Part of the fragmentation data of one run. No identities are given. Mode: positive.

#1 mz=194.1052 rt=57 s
84.9373	173
88.9089	79
90.8865	103
96.0346	114
102.9506	76
107.0307	766
118.9043	171
118.9360	87
120.0044	84
133.0128	95
135.0287	999
136.0321	116
136.9151	122
140.9380	54
143.9084	65
163.9254	100

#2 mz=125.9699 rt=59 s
78.0141	121
80.0278	97
83.9140	66
84.0602	95
84.9403	999
91.0399	55
94.9912	148
96.9819	121
100.9821	124
108.0458	103
108.9412	95

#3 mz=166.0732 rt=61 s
82.9245	81
84.9396	999
98.0551	76
103.0365	455
104.0389	71
120.0648	331
121.0628	132
125.9507	37
133.0532	71
143.9826	64
149.8934	44

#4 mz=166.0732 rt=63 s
76.9142	40
81.0471	42
84.9402	999
85.0204	57
102.9524	46
103.0360	187
103.9796	83
104.0370	49
108.0506	70
110.0702	45
119.9354	55
120.0639	243
120.9678	61
124.9583	49

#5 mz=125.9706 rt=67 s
80.0298	67
82.0450	113
84.9401	999
96.0651	97
100.0301	69
109.0100	186
113.9443	62

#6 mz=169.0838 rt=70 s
84.9396	999
88.9325	167
96.1308	50
102.9516	70
109.0487	74
127.0578	77
133.9598	110
148.0046	83
164.0829	72

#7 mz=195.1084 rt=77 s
84.9391	190
95.0321	59
102.9495	69
107.0313	355
116.9052	63
120.9793	69
124.1001	63
127.0416	75
129.9737	73
133.8947	59
134.9252	65
135.0286	999
137.0693	63
142.1071	88
150.0878	65
150.9008	92
151.1083	81
152.8909	61
162.0724	86
168.9151	111
170.8928	73
183.0191	67

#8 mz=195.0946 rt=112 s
82.9113	89
84.9385	68
85.0583	132
86.0403	86
105.9338	57
107.0311	413
135.0281	999
136.9226	84
140.0911	107
141.9440	50
148.0983	79
151.0775	89
154.0856	111
162.0597	89
168.9095	182
174.9561	102

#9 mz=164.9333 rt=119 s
76.9052	54
81.0480	100
84.9406	999
94.0099	61
102.9521	94
105.0522	71
107.0480	146
120.0634	102
124.0811	92
139.1053	75
141.9607	63
149.9506	94
152.9373	92
162.8891	100

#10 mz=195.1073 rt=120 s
97.9486	82
98.0404	111
107.0299	607
107.0538	91
113.9425	91
118.0493	80
120.0644	91
124.0956	76
130.9991	111
135.0266	999
138.9341	82
152.9319	85
153.0121	87
154.0565	96
166.9827	105
167.9071	93
168.9128	220
170.9353	82
174.9583	93
181.0793	89
186.0218	85
186.9797	91

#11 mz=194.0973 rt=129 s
91.0013	76
93.0501	99
98.0391	126
107.0309	662
112.9039	67
124.0959	59
131.9530	64
135.0295	999
136.0239	140
150.0061	52
150.0402	45
151.0716	55
154.8995	54
159.0619	57
167.0582	81
169.1224	80

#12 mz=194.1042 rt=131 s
79.0320	83
85.9266	107
90.9257	117
95.0325	152
98.9877	126
105.0515	74
107.0312	999
108.0338	181
113.9331	83
116.9833	102
124.0975	78
126.0621	140
126.9635	78
131.9584	155
135.0280	942
136.0310	145
150.9490	86
151.0738	97
166.9149	124
170.9465	90
179.9701	102
186.9205	90

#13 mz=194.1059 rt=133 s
107.0319	663
117.9203	40
135.0278	999
136.0273	51
194.1063	105

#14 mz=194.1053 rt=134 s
84.9381	32
107.0315	717
108.0331	47
135.0282	999
136.0309	43
169.1154	39
170.9573	54
194.1073	118

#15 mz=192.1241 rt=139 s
79.0085	88
80.9263	167
83.0630	58
84.9434	65
91.0309	78
92.0389	58
102.9333	88
103.0329	73
107.0303	670
108.0352	63
133.0476	113
135.0289	999
139.9675	60
141.9775	62
144.8707	68
162.0943	93
162.8879	83
174.8872	87
180.8961	92
186.9212	62
186.9927	80
190.0155	88

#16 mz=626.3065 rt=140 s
111.0541	51
143.0684	52
145.0840	46
242.1525	55
243.1056	43
292.9318	43
329.9424	42
370.1326	50
415.9580	42
465.9584	43
477.0010	56
478.9827	89
484.1721	51
494.0050	74
540.0012	121
541.0054	246
542.0070	53
591.1199	56
591.5509	45
598.8810	51
623.0295	999
624.0385	186

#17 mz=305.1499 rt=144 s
84.9405	73
110.0520	57
117.9792	96
140.0680	92
143.0555	96
146.9769	59
152.9363	59
175.1007	63
183.0951	64
184.9434	68
186.0056	73
188.9700	68
190.8769	66
194.9624	125
222.8742	56
222.9088	92
223.8566	59
240.8984	70
281.9044	78
285.0435	59
288.8949	115
305.1507	999

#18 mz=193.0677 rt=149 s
83.9571	66
84.9524	87
90.8828	84
98.0399	114
99.1028	62
106.0224	96
107.0310	374
110.9389	80
125.0041	50
134.9148	62
135.0275	999
136.0310	160
139.0153	77
139.9635	61
141.9512	36
150.9246	61
151.9455	98
170.9533	52
170.9958	73
178.9051	46
180.9018	91

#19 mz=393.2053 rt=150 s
80.9290	89
87.0258	98
138.0537	108
138.9910	81
149.0047	72
167.9494	111
176.0653	81
182.8940	85
190.1907	89
192.8516	72
197.0671	79
240.9327	108
247.9167	77
279.0025	164
279.9830	98
291.9230	74
307.8826	94
311.8536	87
319.1350	68
339.0793	117
348.1895	98
393.2065	999

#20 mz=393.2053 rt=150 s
84.0235	67
84.0604	117
84.9408	88
114.9009	55
129.0829	63
139.9903	64
142.0027	58
157.0054	99
169.9699	57
175.0404	60
204.8756	63
212.1215	57
214.0752	66
238.1476	58
238.9607	58
284.8881	61
302.8330	103
344.8815	58
348.9347	72
389.3192	100
391.2173	61
393.2007	999

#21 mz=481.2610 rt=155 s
138.1116	139
143.0506	76
165.0085	92
175.1052	93
178.9243	78
194.9195	67
206.9206	100
212.8518	73
248.9493	69
257.8531	67
272.0344	73
288.8992	88
296.9082	81
303.0568	97
330.8065	67
335.0001	93
371.4095	87
380.1876	78
382.8864	119
401.1393	73
409.8823	121
481.2596	999

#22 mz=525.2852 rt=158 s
86.0405	55
204.8792	92
237.0858	62
246.9215	68
253.0873	53
254.0011	60
277.9231	65
318.9365	53
347.0005	77
368.8780	57
374.3959	52
390.8734	57
396.8747	57
396.9042	105
405.7962	55
406.1190	58
408.8748	88
410.8582	65
433.1318	60
450.7283	52
495.2810	65
525.2850	999

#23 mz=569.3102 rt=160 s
84.0612	93
129.0839	179
225.9323	84
228.1277	116
253.1239	93
296.8810	111
305.8638	114
329.8850	93
349.1669	79
352.1834	161
356.9159	200
395.2013	91
396.8747	79
401.8043	89
431.8497	109
446.7531	79
452.4000	120
453.9093	86
460.1076	79
512.7863	79
540.7052	93
569.3129	999

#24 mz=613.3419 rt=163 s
129.0855	170
135.0486	85
156.0692	150
214.9046	100
222.1566	83
231.0806	118
255.0998	87
262.9190	108
266.1170	83
272.9234	85
302.1051	98
322.1563	91
350.8773	93
403.3011	125
430.8523	85
433.1591	114
436.9084	93
503.0872	83
543.3503	87
590.4744	120
610.3386	241
613.3413	999

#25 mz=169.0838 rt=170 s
81.0511	72
83.0505	110
84.9390	999
88.9616	77
96.0648	99
98.9702	97
115.9843	115
118.9090	72
123.0642	72
124.9244	110
126.0814	85
128.9691	171
129.0698	106
130.9918	45
139.0166	95
148.9625	74
151.0575	72
169.0864	83

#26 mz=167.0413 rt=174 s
81.0502	41
83.9113	35
84.9406	999
96.9901	52
97.9914	43
98.9205	44
102.9510	152
114.9382	51
120.0633	137
121.0589	86
125.9609	48
132.9955	96
142.0032	32
142.9846	38
148.8799	32
152.0083	35

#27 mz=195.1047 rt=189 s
107.0319	497
108.0329	73
109.9416	62
133.0608	58
134.9059	60
135.0270	999
136.0320	161
137.0692	69
138.9015	58
141.1097	86
148.0962	44
152.9340	64
154.0711	130
162.9949	47
166.9275	68
169.1160	47
170.9059	79
178.0616	58
193.1569	53

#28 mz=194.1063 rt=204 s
84.9394	129
93.0386	60
98.0507	54
98.9559	89
106.8778	54
107.0301	559
107.0672	53
116.9810	64
124.0810	77
124.9542	91
127.9451	67
135.0279	999
136.0338	150
148.9781	57
150.9931	58
166.9445	44
167.9511	63
170.9300	70
171.8829	70
179.9518	88
186.9031	45
194.1072	117

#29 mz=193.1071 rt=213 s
84.9391	82
95.0372	117
98.0416	88
105.0499	76
106.9919	86
107.0314	278
112.9733	88
120.0630	86
135.0279	999
143.0694	86
151.0729	123
160.9590	88
177.0748	47
178.8729	78

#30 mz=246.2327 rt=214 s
84.9407	102
88.0548	160
102.0769	84
102.9607	91
106.0700	162
119.0369	100
120.0671	122
126.9916	93
148.8881	95
148.9139	157
150.0313	113
178.9809	82
182.1794	109
184.1927	166
184.9988	95
186.9023	93
188.9074	89
202.9777	91
228.2221	436
229.8724	95
244.1896	86
246.2310	999

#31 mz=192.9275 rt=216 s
84.9375	161
98.9663	117
107.0317	500
125.0163	46
127.9926	105
128.9680	53
134.9556	72
135.0017	81
135.0278	999
136.0590	64
136.9896	44
139.0366	66
139.9662	79
140.9363	46
149.0932	87
152.0103	56
152.0651	66
163.9624	61
168.9161	63
175.0126	76
182.9368	181
186.9290	53

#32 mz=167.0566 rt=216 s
82.0452	73
84.9404	999
91.0332	60
93.0497	69
97.9730	69
98.0426	66
98.9547	75
107.0324	73
109.0609	46
112.9910	62
120.0635	151
120.9637	36
121.0114	62
122.9930	59
124.0466	103
132.9415	53
141.0946	105
145.0356	73
150.0521	80
160.0184	36

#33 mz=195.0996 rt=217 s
91.0340	139
97.9713	126
102.9087	71
107.0313	852
108.0343	65
126.0591	62
126.9554	64
127.0008	76
131.0688	59
135.0278	999
135.1029	61
136.0309	45
136.0982	71
136.9146	64
137.0338	45
137.0747	65
146.0144	58
147.0191	51
154.0030	53
154.0617	64
183.9983	48
190.9368	51

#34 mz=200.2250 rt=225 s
84.9385	250
91.0361	206
102.9281	54
116.1251	111
116.9074	106
129.9964	88
138.9479	181
140.9473	199
150.9350	101
152.9923	132
158.9555	70
172.1217	98
174.1182	163
174.9613	116
175.9136	129
176.1248	139
176.9669	72
178.9151	80
181.0899	106
200.2255	999

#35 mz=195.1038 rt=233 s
91.0339	68
105.0172	47
107.0304	400
114.9339	49
123.9429	56
135.0275	999
135.0670	47
136.0343	153
138.9485	50
142.9902	69
146.0643	60
149.9726	51
150.0568	68
156.9551	68
159.0495	69
166.9972	49
170.0511	50
170.9531	41
172.9975	38
174.9571	54
181.0852	79

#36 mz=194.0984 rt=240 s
77.0182	89
96.9213	54
97.9719	54
98.0264	56
107.0316	871
108.0365	178
113.8909	89
116.9107	68
118.9152	143
119.9361	72
122.0017	143
131.9359	116
135.0284	999
136.0317	161
149.0950	50
150.9494	79
153.0511	87
182.9165	56
187.9888	116
188.9531	41

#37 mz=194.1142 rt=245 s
76.9002	62
95.0292	38
96.9206	53
102.9302	85
107.0316	537
110.9561	34
118.8894	62
119.0133	110
135.0280	999
136.0306	120
149.0582	38
152.9192	54
160.9056	48
161.9451	59
169.1164	65
185.0125	60
191.0118	75

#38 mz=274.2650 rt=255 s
84.9351	7
85.0799	13
88.0562	149
89.0592	13
102.0733	62
106.0687	141
107.0713	5
212.2260	23
230.2375	30
251.9431	5
256.2529	160
257.2556	41
272.3248	6
274.2651	999

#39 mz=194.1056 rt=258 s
82.0430	55
83.9102	51
91.0349	33
97.9741	67
98.0411	78
105.0518	143
107.0312	625
108.0388	56
121.0600	60
132.0089	48
132.8851	64
132.9227	75
135.0278	999
136.0312	162
141.9509	39
149.0952	31
150.0000	76
154.9356	55
168.9428	64
174.0900	46
178.9933	54
194.1033	141

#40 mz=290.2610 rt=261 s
86.0398	77
88.0561	326
90.9567	91
95.0686	87
97.0455	85
156.8701	69
158.9110	67
164.8992	79
194.9847	73
212.2201	73
214.9047	61
220.9056	119
227.0601	85
228.9062	85
242.2388	999
243.2401	346
250.9351	63
272.8979	71
276.8896	59
285.1057	75
288.1400	57
290.2611	532

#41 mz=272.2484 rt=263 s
84.9406	265
86.0407	111
88.0577	380
100.0559	216
101.0651	92
102.0735	111
106.0693	481
107.9326	92
114.9855	76
122.0878	71
145.0485	76
160.9092	71
188.8836	92
193.9840	74
212.2216	101
225.9668	120
226.2410	74
236.9615	76
242.9427	72
254.2380	999
255.2486	104
256.2536	308

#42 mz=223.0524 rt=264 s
85.9434	118
91.0391	295
102.9006	115
120.0644	121
136.8823	124
151.0112	138
154.8943	131
157.9348	105
167.9771	131
172.9801	147
176.9706	124
182.9338	157
184.0824	134
189.0098	121
190.9882	999
191.9874	295
192.9718	220
194.9843	118
207.0205	842
208.9974	701
209.9956	157
211.0008	121

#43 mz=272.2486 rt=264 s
84.9367	136
86.0386	176
88.0562	512
89.0608	152
95.0704	94
100.0574	204
102.0728	140
106.0702	397
114.9031	123
134.9315	83
141.0176	70
144.9094	77
152.9403	64
158.9068	97
186.9132	72
204.9171	64
212.2222	83
254.2417	999
255.2416	239
256.2504	443
257.2534	105
272.2481	358

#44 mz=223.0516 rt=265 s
91.0359	118
153.0258	50
167.0449	77
169.8806	50
170.8893	58
175.9710	62
176.9714	55
180.9335	61
189.0051	55
190.9887	469
191.9895	232
192.9832	49
198.8888	46
206.9641	44
207.0201	999
208.0179	144
209.0012	899
210.0031	97
221.0901	50

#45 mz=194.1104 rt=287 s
77.0128	34
84.9413	114
98.0407	45
107.0310	540
108.0350	52
128.9137	59
131.9572	56
135.0275	999
136.0302	123
139.0698	66

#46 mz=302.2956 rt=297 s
86.0389	34
88.0558	37
102.0632	44
106.0665	144
110.0503	45
128.9384	32
154.9792	36
162.9089	53
164.9077	37
169.0095	31
190.9140	37
213.0881	32
217.9078	30
222.8806	41
231.9320	39
233.0212	66
262.2397	39
268.9790	38
284.2885	191
285.2788	37
293.8835	41
302.2976	999

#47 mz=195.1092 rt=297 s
86.9557	43
107.0313	557
108.0355	57
111.0796	63
133.9762	62
135.0277	999
135.0740	56
137.1171	47
162.0400	57
174.9636	46

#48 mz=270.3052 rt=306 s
85.0834	56
86.0839	34
91.0365	48
102.1161	44
129.0043	40
148.0818	31
151.0105	48
176.9172	43
179.0159	53
185.0212	43
186.2101	467
197.2127	29
206.0193	41
214.9429	32
222.9124	34
224.9299	53
227.0638	56
238.8678	39
270.3078	999

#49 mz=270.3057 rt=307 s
84.9399	84
85.0812	59
100.0581	63
102.1068	35
144.9096	49
163.1313	59
184.9994	42
186.2087	767
187.2145	42
192.9007	92
206.9209	52
254.2384	42
256.2632	57
259.8108	64
267.1008	80
270.3069	999

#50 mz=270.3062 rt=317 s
81.0443	14
91.0360	12
100.0944	12
102.1081	21
103.1132	11
118.9750	12
149.0931	12
150.0854	11
162.9043	12
173.1107	11
184.1952	56
186.2079	359
187.2111	31
188.2174	17
270.3061	999

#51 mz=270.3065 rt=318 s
102.1092	50
184.1923	44
186.2085	342
187.2125	38
270.3073	999

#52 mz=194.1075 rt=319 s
84.9389	51
98.0413	63
98.9576	47
107.0312	507
108.0373	112
118.9093	62
118.9273	40
123.0635	48
135.0279	999
135.0709	47
136.0315	143
140.0014	55
153.0054	47
194.1048	120

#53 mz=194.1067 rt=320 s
74.9539	77
82.0431	90
91.0342	62
93.0505	113
97.0602	80
98.0393	51
107.0309	643
108.0279	69
121.0106	137
134.9792	119
135.0270	999
135.0962	58
136.9041	68
138.0123	47
140.9782	64
150.1024	97
153.9292	73
188.9547	49

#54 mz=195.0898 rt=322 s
77.0193	58
95.0299	169
107.0319	633
108.0333	72
121.0199	273
121.0473	78
122.0165	49
135.0281	999
136.0339	92
136.8639	48
139.0220	92
144.9570	75
149.0025	78
149.0459	162
167.0568	103

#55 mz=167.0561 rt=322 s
79.0357	66
82.9161	132
84.9404	999
95.0315	66
96.0321	41
98.0057	68
102.9524	124
104.0395	70
118.9804	97
120.0568	72
120.9648	101
121.0085	190
121.0634	81
124.0712	134
132.9791	80

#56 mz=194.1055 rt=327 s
77.0197	68
79.0363	115
81.0456	53
95.0289	213
98.0510	65
101.9332	52
105.0232	55
107.0315	854
109.0820	63
121.0123	157
126.0382	65
132.0669	50
135.0288	999
135.9298	59
136.0312	102
142.9659	72
146.0045	56
146.9908	66
149.0423	53
167.0560	66
174.9787	50
176.8836	58

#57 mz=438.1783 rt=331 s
80.9271	408
90.9576	958
127.0353	714
140.9433	755
163.0040	999
164.9095	510
166.9218	795
197.1578	775
224.1523	836
261.0934	612
269.1450	632
302.8744	612
311.7832	489
323.0428	714
392.8603	693

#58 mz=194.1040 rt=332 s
84.9410	54
95.0306	243
105.0497	55
107.0310	729
108.0348	141
126.9493	58
130.0423	65
135.0033	51
135.0279	999
136.0326	109
141.9668	73
150.0802	60
156.9561	51
165.0899	82
168.0955	92

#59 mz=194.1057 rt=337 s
85.9560	79
90.8823	95
98.0429	63
100.0534	67
107.0309	199
124.0918	83
127.0701	47
133.9941	81
135.0281	999
136.0338	89
149.0325	77
150.0686	89
152.9206	53
158.9124	65
169.0091	51
180.0907	85
181.0034	65
194.1059	254

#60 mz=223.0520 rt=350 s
79.0310	129
81.0470	171
83.0644	95
84.9393	254
90.0279	160
98.9430	99
118.9291	194
139.9840	186
155.9588	133
158.9577	179
174.9639	140
178.0817	152
178.9900	152
190.9871	999
191.9868	258
198.9745	144
207.0220	308
208.0234	232
208.9944	365
209.9978	144
211.0247	186

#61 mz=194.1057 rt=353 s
77.0160	82
79.0322	45
88.8704	70
107.0308	583
108.0213	49
108.0360	74
135.0277	999
136.0324	30
137.0383	65
138.9560	49
141.1284	60
148.9473	59
150.9643	55
178.0612	41
188.9534	49
194.1043	218

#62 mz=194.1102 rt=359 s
98.0490	119
107.0325	996
135.0257	999
169.0594	99
192.0969	94

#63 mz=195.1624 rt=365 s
83.9052	65
91.0322	57
94.0204	59
97.0457	55
98.0402	71
102.9540	63
107.0315	633
108.9586	35
124.0792	74
125.9470	41
135.0284	999
135.9531	114
136.0317	177
139.0956	169
144.9594	68
167.0226	54
169.0626	40
169.1205	62
173.1208	57
178.1205	68
183.9089	63
185.0166	60

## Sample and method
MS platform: maXis
This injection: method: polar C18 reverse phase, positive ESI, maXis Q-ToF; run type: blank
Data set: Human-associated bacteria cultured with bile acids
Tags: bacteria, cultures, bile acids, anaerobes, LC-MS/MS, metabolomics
